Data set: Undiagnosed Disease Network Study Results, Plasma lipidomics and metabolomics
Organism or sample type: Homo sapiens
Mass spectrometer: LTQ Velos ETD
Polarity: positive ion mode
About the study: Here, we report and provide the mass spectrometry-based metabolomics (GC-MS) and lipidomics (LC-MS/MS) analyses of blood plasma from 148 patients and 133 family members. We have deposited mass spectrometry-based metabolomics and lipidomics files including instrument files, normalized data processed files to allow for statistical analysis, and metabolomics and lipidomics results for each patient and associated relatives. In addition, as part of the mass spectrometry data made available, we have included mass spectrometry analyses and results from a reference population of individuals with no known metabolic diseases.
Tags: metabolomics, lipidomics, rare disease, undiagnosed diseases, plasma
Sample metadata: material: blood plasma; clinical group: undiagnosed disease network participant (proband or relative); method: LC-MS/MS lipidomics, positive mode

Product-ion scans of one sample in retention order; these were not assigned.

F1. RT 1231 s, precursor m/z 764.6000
184.043 (I=999)
185.095 (I=561)
186.052 (I=494)
187.107 (I=141)
188.176 (I=27)
577.609 (I=26)
624.019 (I=34)
637.062 (I=120)
721.630 (I=27)
735.668 (I=41)

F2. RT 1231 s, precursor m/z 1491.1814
731.680 (I=329)
732.676 (I=527)
733.685 (I=248)
760.657 (I=411)
761.648 (I=672)
762.695 (I=350)
775.802 (I=108)
943.711 (I=465)
944.751 (I=999)
945.707 (I=699)

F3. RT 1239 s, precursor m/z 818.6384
184.064 (I=434)
504.537 (I=114)
506.431 (I=97)
552.407 (I=65)
633.700 (I=68)
665.941 (I=54)
676.127 (I=211)
677.314 (I=189)
759.642 (I=459)
760.638 (I=999)

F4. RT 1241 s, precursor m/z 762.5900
125.000 (I=33)
184.074 (I=999)
185.077 (I=224)
186.078 (I=100)

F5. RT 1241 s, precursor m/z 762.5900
184.098 (I=999)
185.063 (I=295)
186.046 (I=108)
378.313 (I=51)
385.360 (I=14)
497.506 (I=14)
505.379 (I=12)
744.719 (I=14)

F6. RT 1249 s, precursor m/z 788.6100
184.089 (I=999)
185.068 (I=175)
186.087 (I=39)

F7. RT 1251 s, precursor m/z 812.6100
184.047 (I=999)
185.054 (I=181)
186.071 (I=32)
525.516 (I=11)

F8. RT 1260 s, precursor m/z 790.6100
125.000 (I=40)
184.074 (I=999)
185.077 (I=405)
186.078 (I=425)
187.082 (I=87)

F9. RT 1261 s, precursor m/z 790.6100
184.026 (I=999)
185.098 (I=423)
186.043 (I=442)
187.030 (I=89)
188.124 (I=10)
508.318 (I=11)
526.356 (I=11)
747.602 (I=10)
773.305 (I=12)

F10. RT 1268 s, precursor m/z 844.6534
184.119 (I=122)
550.413 (I=13)
659.850 (I=13)
702.422 (I=12)
785.642 (I=317)
786.810 (I=999)

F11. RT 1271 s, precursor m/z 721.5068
184.043 (I=999)
185.105 (I=245)
186.081 (I=212)
283.266 (I=79)
481.356 (I=58)
550.296 (I=49)
597.466 (I=387)
661.351 (I=108)
663.503 (I=82)
703.294 (I=81)

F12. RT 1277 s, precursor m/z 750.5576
184.033 (I=999)
185.089 (I=242)
364.315 (I=166)
390.367 (I=823)
392.319 (I=247)
603.616 (I=88)
625.576 (I=598)
626.586 (I=808)
707.667 (I=236)
732.567 (I=199)

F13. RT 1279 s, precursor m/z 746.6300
184.064 (I=999)
185.057 (I=130)
186.078 (I=12)
603.657 (I=99)
604.636 (I=140)
605.597 (I=939)
606.455 (I=11)
727.707 (I=35)
728.754 (I=119)
729.618 (I=12)

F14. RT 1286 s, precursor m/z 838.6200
184.030 (I=999)
185.033 (I=157)
186.044 (I=40)
525.445 (I=13)
654.676 (I=14)
695.690 (I=14)
777.454 (I=23)
778.553 (I=126)
779.565 (I=101)

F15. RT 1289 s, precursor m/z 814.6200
184.104 (I=999)
185.060 (I=172)
186.054 (I=28)
525.461 (I=13)

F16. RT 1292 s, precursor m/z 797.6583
184.057 (I=999)
185.075 (I=59)
186.085 (I=19)
528.399 (I=13)
655.761 (I=14)
737.622 (I=93)
738.716 (I=76)
779.747 (I=132)

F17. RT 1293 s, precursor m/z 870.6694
184.176 (I=19)
490.382 (I=68)
528.399 (I=23)
687.682 (I=25)
810.600 (I=23)
811.604 (I=198)
812.675 (I=999)
834.609 (I=19)
852.519 (I=32)
870.678 (I=263)

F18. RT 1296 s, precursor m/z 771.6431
184.095 (I=999)
185.002 (I=31)
367.268 (I=18)
504.437 (I=18)
630.635 (I=10)
710.667 (I=18)
711.623 (I=126)
712.645 (I=43)
753.734 (I=126)

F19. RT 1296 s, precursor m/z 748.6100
184.039 (I=999)
185.031 (I=226)
186.064 (I=67)

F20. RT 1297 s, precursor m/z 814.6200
184.040 (I=999)
185.035 (I=172)
186.086 (I=32)
367.230 (I=17)
525.380 (I=11)
771.490 (I=168)

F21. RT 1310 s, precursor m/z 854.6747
492.444 (I=262)
506.532 (I=160)
671.754 (I=158)
794.691 (I=222)
795.648 (I=999)
796.721 (I=777)
819.728 (I=162)
824.894 (I=203)
836.831 (I=282)
837.752 (I=687)

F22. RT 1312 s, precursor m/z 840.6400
184.078 (I=999)
185.060 (I=231)
186.040 (I=79)
524.503 (I=12)
525.449 (I=24)
781.678 (I=14)

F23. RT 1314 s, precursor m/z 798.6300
184.059 (I=999)
185.058 (I=133)
186.056 (I=24)

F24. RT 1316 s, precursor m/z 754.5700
361.299 (I=139)
362.290 (I=224)
363.291 (I=137)
392.361 (I=670)
393.321 (I=999)
394.287 (I=507)
394.968 (I=14)
613.602 (I=20)
735.642 (I=72)
736.617 (I=342)

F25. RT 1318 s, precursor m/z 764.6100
184.043 (I=999)
185.044 (I=217)
186.095 (I=56)
525.512 (I=10)

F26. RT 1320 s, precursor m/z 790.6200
184.093 (I=999)
185.038 (I=161)
186.064 (I=23)
525.446 (I=11)
747.553 (I=61)
768.492 (I=12)

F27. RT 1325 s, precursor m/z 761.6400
184.115 (I=999)
185.058 (I=308)
186.054 (I=129)
742.906 (I=25)
743.712 (I=191)

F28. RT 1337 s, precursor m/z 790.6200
184.073 (I=999)
185.046 (I=191)
186.084 (I=45)
406.410 (I=23)
525.575 (I=13)
666.682 (I=60)
760.574 (I=14)
768.538 (I=13)
772.760 (I=13)

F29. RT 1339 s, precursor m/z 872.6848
184.130 (I=49)
689.757 (I=32)
812.870 (I=53)
813.758 (I=179)
814.788 (I=999)
833.678 (I=76)
836.829 (I=24)
842.644 (I=194)
854.946 (I=37)
855.775 (I=60)

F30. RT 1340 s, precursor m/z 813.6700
184.049 (I=999)
185.013 (I=190)
186.093 (I=67)
753.612 (I=17)
794.769 (I=95)
795.822 (I=199)

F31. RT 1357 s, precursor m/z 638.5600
283.307 (I=121)
311.322 (I=119)
338.277 (I=115)
339.295 (I=183)
340.314 (I=153)
341.346 (I=127)
602.865 (I=81)
603.596 (I=962)
620.729 (I=144)
621.613 (I=999)

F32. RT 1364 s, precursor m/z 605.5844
299.270 (I=539)
300.274 (I=28)
345.421 (I=26)
346.351 (I=442)
569.641 (I=32)
570.586 (I=575)
586.567 (I=21)
587.762 (I=94)
588.578 (I=999)

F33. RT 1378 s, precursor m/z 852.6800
184.065 (I=999)
185.052 (I=231)
186.053 (I=58)
565.536 (I=18)
668.642 (I=13)
669.706 (I=26)
792.665 (I=114)
793.705 (I=239)
809.630 (I=22)
822.701 (I=32)

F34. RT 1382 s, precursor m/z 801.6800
184.067 (I=999)
185.017 (I=128)
186.052 (I=23)
782.653 (I=64)
783.688 (I=78)

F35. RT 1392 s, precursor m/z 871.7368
687.524 (I=59)
688.577 (I=999)
689.661 (I=88)
812.586 (I=321)
813.645 (I=512)
835.858 (I=72)
852.231 (I=54)
853.606 (I=112)
854.729 (I=75)
871.731 (I=502)

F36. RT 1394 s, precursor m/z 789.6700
184.080 (I=999)
185.069 (I=178)
186.061 (I=30)
770.789 (I=161)
771.788 (I=75)

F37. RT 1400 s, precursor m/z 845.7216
104.107 (I=94)
184.074 (I=999)
185.077 (I=176)
186.079 (I=92)
520.831 (I=112)
521.334 (I=93)
521.832 (I=84)
612.611 (I=122)
613.614 (I=83)
630.620 (I=66)

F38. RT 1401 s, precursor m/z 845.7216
531.042 (I=147)
607.492 (I=116)
630.718 (I=288)
631.690 (I=159)
753.907 (I=118)
816.076 (I=757)
816.806 (I=385)
827.658 (I=253)
836.513 (I=999)
837.293 (I=435)

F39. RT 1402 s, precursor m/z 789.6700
184.065 (I=999)
185.074 (I=208)
186.146 (I=67)
770.797 (I=74)
771.802 (I=136)

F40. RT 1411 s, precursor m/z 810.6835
125.000 (I=40)
146.982 (I=77)
184.074 (I=999)
185.077 (I=64)
264.269 (I=41)
626.584 (I=48)
627.589 (I=286)
628.593 (I=249)
751.583 (I=82)
752.585 (I=107)

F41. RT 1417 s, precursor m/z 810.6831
125.000 (I=33)
146.982 (I=150)
184.074 (I=999)
185.077 (I=18)
264.269 (I=31)
555.366 (I=18)
626.584 (I=466)
627.590 (I=555)
750.579 (I=160)
751.582 (I=260)

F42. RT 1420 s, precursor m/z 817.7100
184.045 (I=999)
185.029 (I=262)
186.070 (I=102)
685.489 (I=15)
757.528 (I=35)
758.666 (I=20)
774.706 (I=32)
788.826 (I=15)
798.901 (I=25)
799.798 (I=181)

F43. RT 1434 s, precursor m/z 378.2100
97.054 (I=187)
99.093 (I=223)
111.127 (I=185)
113.118 (I=224)
115.088 (I=244)
157.035 (I=232)
318.295 (I=278)
343.211 (I=265)
360.272 (I=999)
361.265 (I=789)

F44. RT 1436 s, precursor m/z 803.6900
184.077 (I=999)
185.055 (I=161)
186.071 (I=39)
784.829 (I=66)
785.783 (I=139)

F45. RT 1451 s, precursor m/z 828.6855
184.037 (I=999)
566.517 (I=18)
768.809 (I=42)
769.685 (I=49)
798.479 (I=78)
799.456 (I=86)
810.805 (I=48)
811.603 (I=25)

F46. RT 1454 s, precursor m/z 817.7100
184.064 (I=999)
185.045 (I=269)
186.067 (I=85)
798.921 (I=19)
799.760 (I=286)

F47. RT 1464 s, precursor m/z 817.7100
184.011 (I=999)
185.032 (I=259)
186.048 (I=106)
693.709 (I=13)
799.723 (I=254)

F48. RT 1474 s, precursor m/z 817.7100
184.045 (I=999)
185.034 (I=44)
186.055 (I=15)
757.560 (I=14)
799.747 (I=154)

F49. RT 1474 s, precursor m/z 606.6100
236.238 (I=198)
237.241 (I=206)
253.272 (I=118)
264.269 (I=854)
265.272 (I=999)
266.286 (I=496)
282.280 (I=210)
283.283 (I=238)
340.358 (I=202)
588.608 (I=266)

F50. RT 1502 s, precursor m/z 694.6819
309.263 (I=415)
311.271 (I=509)
634.491 (I=120)
635.411 (I=101)
636.572 (I=221)
658.870 (I=67)
659.805 (I=67)
676.659 (I=999)
677.485 (I=283)
686.268 (I=90)

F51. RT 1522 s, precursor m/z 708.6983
411.371 (I=120)
523.582 (I=76)
632.792 (I=435)
648.601 (I=133)
649.609 (I=77)
650.678 (I=999)
662.278 (I=96)
663.626 (I=627)
690.664 (I=681)
691.566 (I=235)

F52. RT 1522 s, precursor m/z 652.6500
133.086 (I=194)
265.270 (I=107)
268.265 (I=82)
280.302 (I=92)
283.264 (I=157)
297.279 (I=848)
298.313 (I=133)
311.294 (I=999)
325.312 (I=82)
634.651 (I=674)

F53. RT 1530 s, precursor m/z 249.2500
118.131 (I=263)
132.172 (I=999)
189.187 (I=28)
191.160 (I=16)
203.236 (I=25)
205.211 (I=15)
213.180 (I=13)
221.244 (I=18)
231.175 (I=137)
232.267 (I=16)

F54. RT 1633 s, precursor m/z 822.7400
522.505 (I=740)
523.482 (I=898)
524.488 (I=613)
548.505 (I=741)
549.505 (I=999)
550.510 (I=649)
551.502 (I=656)
576.554 (I=652)
577.529 (I=863)
805.766 (I=581)

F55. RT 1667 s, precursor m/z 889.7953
549.322 (I=267)
566.642 (I=168)
567.561 (I=158)
577.642 (I=162)
595.531 (I=161)
601.516 (I=376)
605.585 (I=316)
633.492 (I=147)
871.789 (I=708)
872.800 (I=999)

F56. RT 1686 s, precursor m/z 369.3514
135.093 (I=180)
161.137 (I=233)
189.184 (I=170)
203.182 (I=186)
233.239 (I=237)
243.179 (I=371)
257.242 (I=185)
259.241 (I=218)
287.236 (I=218)
369.355 (I=999)

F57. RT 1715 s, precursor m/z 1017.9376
287.269 (I=20)
369.390 (I=999)
493.544 (I=92)
565.578 (I=77)
647.687 (I=279)
649.677 (I=625)
661.715 (I=25)
715.820 (I=19)
729.771 (I=44)
737.785 (I=38)

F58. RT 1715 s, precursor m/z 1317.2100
605.375 (I=566)
1030.044 (I=362)
1130.791 (I=707)
1217.288 (I=382)
1258.066 (I=413)
1265.009 (I=308)
1268.875 (I=318)
1272.468 (I=394)
1296.533 (I=502)
1299.091 (I=999)

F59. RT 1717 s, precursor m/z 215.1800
95.117 (I=230)
105.035 (I=242)
119.075 (I=552)
121.054 (I=372)
133.043 (I=999)
135.157 (I=243)
145.092 (I=636)
159.172 (I=986)
173.182 (I=543)
187.221 (I=823)

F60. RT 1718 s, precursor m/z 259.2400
133.085 (I=507)
147.126 (I=776)
149.176 (I=297)
161.145 (I=347)
163.140 (I=302)
175.157 (I=433)
177.167 (I=211)
189.179 (I=472)
203.209 (I=999)
231.197 (I=218)

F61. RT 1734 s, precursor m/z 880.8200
551.537 (I=33)
577.577 (I=205)
578.587 (I=748)
579.592 (I=999)
580.583 (I=849)
581.556 (I=868)
605.688 (I=201)
606.621 (I=623)
607.598 (I=806)
863.810 (I=229)

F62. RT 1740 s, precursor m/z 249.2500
118.088 (I=283)
132.147 (I=999)
189.132 (I=11)
191.060 (I=11)
203.169 (I=16)
207.089 (I=19)
231.147 (I=72)
232.065 (I=11)

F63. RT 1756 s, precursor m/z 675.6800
305.273 (I=644)
306.274 (I=999)
307.266 (I=404)
371.408 (I=25)
545.353 (I=15)
615.420 (I=24)
657.466 (I=32)
658.677 (I=27)

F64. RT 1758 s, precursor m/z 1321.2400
962.030 (I=251)
1019.686 (I=264)
1105.271 (I=375)
1181.348 (I=313)
1199.754 (I=425)
1262.111 (I=582)
1283.017 (I=288)
1286.272 (I=423)
1303.451 (I=999)
1312.920 (I=274)

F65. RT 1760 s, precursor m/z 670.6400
303.139 (I=256)
311.285 (I=410)
369.354 (I=291)
370.430 (I=644)
371.416 (I=461)
524.668 (I=164)
611.459 (I=252)
612.339 (I=213)
652.536 (I=999)
653.498 (I=557)

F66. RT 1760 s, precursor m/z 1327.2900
674.866 (I=386)
675.644 (I=999)
883.515 (I=436)
997.160 (I=423)
1265.197 (I=304)
1275.269 (I=423)
1279.231 (I=388)
1292.119 (I=300)
1297.142 (I=784)
1309.648 (I=424)

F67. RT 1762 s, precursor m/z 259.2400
133.083 (I=433)
147.108 (I=949)
149.136 (I=318)
161.136 (I=353)
163.182 (I=371)
175.145 (I=490)
189.178 (I=556)
203.187 (I=999)
217.159 (I=216)
231.262 (I=199)

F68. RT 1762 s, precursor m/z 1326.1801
673.695 (I=560)
674.732 (I=897)
675.712 (I=768)
711.595 (I=640)
1033.717 (I=426)
1097.972 (I=446)
1225.220 (I=999)
1251.899 (I=631)
1296.274 (I=590)
1308.793 (I=386)

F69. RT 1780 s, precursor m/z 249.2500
118.136 (I=280)
132.125 (I=999)
187.207 (I=15)
191.126 (I=12)
203.180 (I=13)
207.199 (I=14)
231.158 (I=92)

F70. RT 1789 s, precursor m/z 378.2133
99.066 (I=181)
141.083 (I=157)
157.126 (I=143)
248.243 (I=142)
318.163 (I=409)
319.190 (I=328)
342.254 (I=157)
343.279 (I=191)
360.242 (I=999)
361.304 (I=613)

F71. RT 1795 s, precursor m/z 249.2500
118.125 (I=295)
132.134 (I=999)
189.099 (I=16)
191.092 (I=13)
203.139 (I=19)
231.119 (I=73)
232.041 (I=14)

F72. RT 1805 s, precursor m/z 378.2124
97.056 (I=170)
99.138 (I=167)
115.104 (I=108)
289.279 (I=111)
318.142 (I=292)
319.275 (I=195)
342.278 (I=97)
343.202 (I=116)
360.203 (I=999)
361.264 (I=514)

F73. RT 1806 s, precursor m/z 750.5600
620.516 (I=168)
665.260 (I=379)
676.456 (I=229)
687.309 (I=203)
689.429 (I=177)
690.412 (I=521)
692.527 (I=238)
732.001 (I=248)
732.718 (I=999)
733.611 (I=353)

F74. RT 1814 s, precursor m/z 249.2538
118.121 (I=284)
132.099 (I=999)
189.096 (I=24)
203.189 (I=21)
205.148 (I=12)
207.110 (I=22)
231.107 (I=92)

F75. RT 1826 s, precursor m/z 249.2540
118.139 (I=283)
132.114 (I=999)
187.240 (I=11)
189.084 (I=20)
191.158 (I=20)
203.223 (I=15)
231.146 (I=82)

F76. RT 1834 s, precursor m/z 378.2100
99.111 (I=148)
115.007 (I=160)
123.141 (I=146)
157.140 (I=152)
318.162 (I=326)
319.157 (I=228)
320.188 (I=203)
343.124 (I=158)
360.251 (I=999)
361.219 (I=592)

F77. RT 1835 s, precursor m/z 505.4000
375.347 (I=114)
431.306 (I=133)
445.249 (I=390)
446.305 (I=126)
447.169 (I=266)
459.427 (I=170)
461.371 (I=195)
469.306 (I=118)
487.339 (I=999)
488.247 (I=328)

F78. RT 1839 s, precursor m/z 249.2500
118.144 (I=272)
132.157 (I=999)
187.226 (I=11)
189.083 (I=24)
191.176 (I=13)
203.137 (I=25)
213.125 (I=13)
231.123 (I=108)
232.125 (I=12)

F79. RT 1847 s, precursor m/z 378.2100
99.094 (I=112)
115.110 (I=173)
248.045 (I=134)
318.142 (I=355)
319.107 (I=253)
320.126 (I=116)
334.180 (I=130)
343.208 (I=151)
360.211 (I=999)
361.168 (I=436)

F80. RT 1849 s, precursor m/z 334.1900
101.136 (I=196)
111.088 (I=122)
167.130 (I=179)
171.130 (I=208)
215.151 (I=454)
274.202 (I=476)
288.324 (I=160)
299.155 (I=163)
316.258 (I=999)
317.234 (I=887)

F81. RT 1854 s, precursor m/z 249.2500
118.140 (I=281)
132.106 (I=999)
189.107 (I=28)
191.133 (I=10)
193.047 (I=12)
203.239 (I=21)
207.249 (I=14)
231.123 (I=113)
232.087 (I=12)

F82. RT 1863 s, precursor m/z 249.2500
118.118 (I=288)
123.142 (I=19)
132.123 (I=999)
161.139 (I=13)
187.165 (I=12)
189.111 (I=23)
191.062 (I=13)
203.153 (I=29)
207.123 (I=16)
231.153 (I=111)

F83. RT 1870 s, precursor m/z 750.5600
620.430 (I=313)
665.316 (I=413)
690.452 (I=738)
691.074 (I=263)
692.347 (I=493)
693.414 (I=253)
706.348 (I=289)
731.916 (I=316)
732.604 (I=999)
733.502 (I=543)

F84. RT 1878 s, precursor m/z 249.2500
118.124 (I=273)
132.108 (I=999)
175.208 (I=10)
187.163 (I=10)
189.073 (I=18)
191.118 (I=14)
203.192 (I=22)
205.104 (I=14)
207.196 (I=16)
231.135 (I=92)

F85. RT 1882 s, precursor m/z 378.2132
97.064 (I=747)
99.044 (I=999)
115.076 (I=726)
123.080 (I=873)
164.109 (I=590)
234.795 (I=584)
235.807 (I=597)
288.145 (I=537)
335.834 (I=941)
360.223 (I=762)

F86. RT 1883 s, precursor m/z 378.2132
99.101 (I=201)
113.097 (I=123)
115.135 (I=123)
141.131 (I=149)
248.217 (I=141)
318.200 (I=277)
319.200 (I=217)
342.224 (I=133)
360.186 (I=999)
361.192 (I=539)

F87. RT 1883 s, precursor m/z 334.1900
97.065 (I=106)
99.043 (I=155)
101.059 (I=97)
104.992 (I=273)
109.065 (I=95)
131.071 (I=98)
215.128 (I=999)
274.179 (I=104)
316.192 (I=222)
316.226 (I=171)

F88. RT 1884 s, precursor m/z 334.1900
101.068 (I=291)
123.145 (I=188)
157.140 (I=183)
169.152 (I=199)
215.232 (I=849)
274.121 (I=584)
275.241 (I=181)
276.210 (I=273)
316.229 (I=999)
317.233 (I=863)

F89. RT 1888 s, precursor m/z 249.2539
118.107 (I=313)
132.113 (I=999)
187.206 (I=10)
189.161 (I=22)
191.155 (I=16)
203.140 (I=22)
204.897 (I=11)
207.125 (I=13)
221.184 (I=11)
231.087 (I=95)

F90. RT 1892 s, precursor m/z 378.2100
99.103 (I=235)
115.141 (I=154)
123.157 (I=233)
290.220 (I=207)
317.710 (I=177)
319.381 (I=281)
343.164 (I=148)
359.701 (I=202)
360.365 (I=999)
361.222 (I=661)

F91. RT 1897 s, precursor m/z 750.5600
620.544 (I=243)
626.651 (I=172)
634.721 (I=192)
665.316 (I=351)
689.710 (I=209)
690.533 (I=561)
692.370 (I=359)
714.491 (I=206)
732.734 (I=999)
733.646 (I=388)

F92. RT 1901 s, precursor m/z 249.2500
118.134 (I=294)
132.120 (I=999)
189.121 (I=27)
191.178 (I=15)
203.243 (I=20)
207.200 (I=21)
231.152 (I=90)
232.147 (I=11)

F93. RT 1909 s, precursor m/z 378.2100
97.054 (I=145)
113.078 (I=152)
123.103 (I=140)
318.186 (I=370)
319.139 (I=227)
334.292 (I=153)
342.186 (I=132)
343.247 (I=202)
360.221 (I=999)
361.190 (I=594)

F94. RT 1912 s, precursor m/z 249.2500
118.108 (I=270)
132.129 (I=999)
160.981 (I=11)
189.110 (I=22)
191.144 (I=12)
203.127 (I=17)
207.104 (I=19)
231.121 (I=95)

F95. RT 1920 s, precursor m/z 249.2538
118.142 (I=312)
132.131 (I=999)
133.177 (I=11)
187.241 (I=10)
189.210 (I=20)
203.250 (I=13)
205.207 (I=13)
207.230 (I=13)
231.170 (I=93)
232.223 (I=12)

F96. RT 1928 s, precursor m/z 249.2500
118.117 (I=309)
123.093 (I=10)
132.093 (I=999)
187.200 (I=14)
189.134 (I=21)
191.144 (I=20)
203.175 (I=22)
207.162 (I=25)
213.231 (I=12)
231.138 (I=125)

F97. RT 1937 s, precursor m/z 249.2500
118.100 (I=276)
132.077 (I=999)
187.175 (I=14)
189.088 (I=22)
190.992 (I=16)
203.131 (I=20)
205.017 (I=11)
207.106 (I=26)
221.203 (I=14)
231.137 (I=103)

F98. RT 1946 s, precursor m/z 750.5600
665.282 (I=567)
676.554 (I=277)
689.758 (I=232)
690.454 (I=804)
692.401 (I=402)
714.496 (I=304)
715.541 (I=314)
731.890 (I=261)
732.687 (I=999)
733.598 (I=440)

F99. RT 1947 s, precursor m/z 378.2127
99.078 (I=145)
115.153 (I=132)
293.156 (I=130)
318.202 (I=211)
319.241 (I=331)
320.196 (I=148)
337.007 (I=105)
343.306 (I=141)
360.273 (I=999)
361.186 (I=530)

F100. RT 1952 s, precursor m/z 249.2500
118.145 (I=295)
132.130 (I=999)
161.122 (I=13)
189.178 (I=17)
191.185 (I=13)
203.071 (I=14)
207.170 (I=22)
231.143 (I=118)
